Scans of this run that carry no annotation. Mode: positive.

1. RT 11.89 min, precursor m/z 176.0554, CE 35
116.1807=0.013
130.1016=1.000
134.2236=0.016
158.0029=0.745

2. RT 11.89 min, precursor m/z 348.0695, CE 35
119.1591=0.062
136.1153=1.000
268.1680=0.022
330.0189=0.166

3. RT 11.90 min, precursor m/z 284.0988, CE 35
152.1065=1.000

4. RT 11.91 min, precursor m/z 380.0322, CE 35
311.9158=1.000

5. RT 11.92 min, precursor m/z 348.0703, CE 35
119.0299=0.043
136.1112=1.000
268.0129=0.020
330.0333=0.196

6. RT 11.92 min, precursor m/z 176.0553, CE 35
130.0880=1.000
134.1865=0.012
157.9975=0.475

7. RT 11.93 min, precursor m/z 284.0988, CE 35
152.0755=1.000

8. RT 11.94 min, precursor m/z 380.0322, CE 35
311.9333=1.000

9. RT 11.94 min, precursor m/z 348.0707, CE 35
119.0191=0.077
136.0499=1.000
186.2165=0.011
250.1024=0.010
268.1814=0.022
301.9174=0.014
304.0324=0.010
330.0119=0.209

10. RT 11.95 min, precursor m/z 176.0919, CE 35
70.1569=0.012
130.1019=1.000
134.2114=0.010
158.1053=0.328

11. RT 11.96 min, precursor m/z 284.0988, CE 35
152.0123=1.000

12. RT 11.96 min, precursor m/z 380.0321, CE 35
311.9317=1.000

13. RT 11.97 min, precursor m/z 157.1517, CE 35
93.0569=0.100
95.1042=0.069
116.0373=0.031
127.1578=0.020
139.1792=1.000
145.0862=0.028
149.9931=0.028
152.1403=0.025

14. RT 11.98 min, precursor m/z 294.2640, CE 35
173.0227=0.026
249.0999=1.000
255.8771=0.011
258.0408=0.015
259.1526=0.015
276.1175=0.230
277.1555=0.013

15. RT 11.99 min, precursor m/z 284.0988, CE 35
152.0664=1.000

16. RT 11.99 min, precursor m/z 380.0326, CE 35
311.9606=1.000

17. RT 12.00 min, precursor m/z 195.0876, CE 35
129.0924=0.014
133.1580=0.017
138.1055=1.000
150.9489=0.012
154.0467=0.056
167.1221=0.058
177.1429=0.080

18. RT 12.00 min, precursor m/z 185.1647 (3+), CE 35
121.2507=0.043
149.0681=0.053
167.6137=0.138
176.4702=1.000
203.2168=0.104
255.2046=0.010

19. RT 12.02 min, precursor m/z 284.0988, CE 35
152.0843=1.000

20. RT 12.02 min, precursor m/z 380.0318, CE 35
311.9123=1.000

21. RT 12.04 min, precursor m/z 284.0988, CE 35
152.0683=1.000

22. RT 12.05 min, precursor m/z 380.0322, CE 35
311.9501=1.000

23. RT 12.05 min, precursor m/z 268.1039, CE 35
136.1163=1.000

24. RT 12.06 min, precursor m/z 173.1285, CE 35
84.8841=0.020
87.0483=0.049
103.0457=0.016
111.1312=0.068
112.9927=0.019
115.1398=0.051
117.0512=0.122
118.9937=0.029
124.0429=0.093
127.1428=0.273
128.1055=0.030
131.1473=0.189
132.0906=0.586
135.9943=0.116
137.0944=0.023
143.0744=0.070
144.9935=0.366
149.8269=0.433
152.0867=0.069
155.1030=1.000
160.9456=0.072
164.0170=0.227

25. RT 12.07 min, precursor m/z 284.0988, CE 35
152.0822=1.000

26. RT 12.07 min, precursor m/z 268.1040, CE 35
136.0307=1.000

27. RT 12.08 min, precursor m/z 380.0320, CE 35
311.9167=1.000

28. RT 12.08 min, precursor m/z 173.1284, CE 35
83.1056=0.010
85.1123=0.081
87.9796=0.035
98.0644=0.022
99.9614=0.029
101.0685=0.094
111.1096=0.139
129.0542=0.114
131.1190=0.310
132.1196=0.601
141.0387=0.014
145.1241=0.746
149.9320=0.401
155.0154=1.000

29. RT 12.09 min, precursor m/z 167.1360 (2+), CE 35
131.2007=0.151
150.2569=0.015
158.6620=1.000
203.2421=0.145

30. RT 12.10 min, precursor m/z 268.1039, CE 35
136.0590=1.000

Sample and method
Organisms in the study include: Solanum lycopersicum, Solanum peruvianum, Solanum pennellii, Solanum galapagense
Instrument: LTQ-FT (Thermo Fisher Scientific)
Sample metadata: cultivar: LA0716; organism: Solanum pennellii; tissue: fruit
Study: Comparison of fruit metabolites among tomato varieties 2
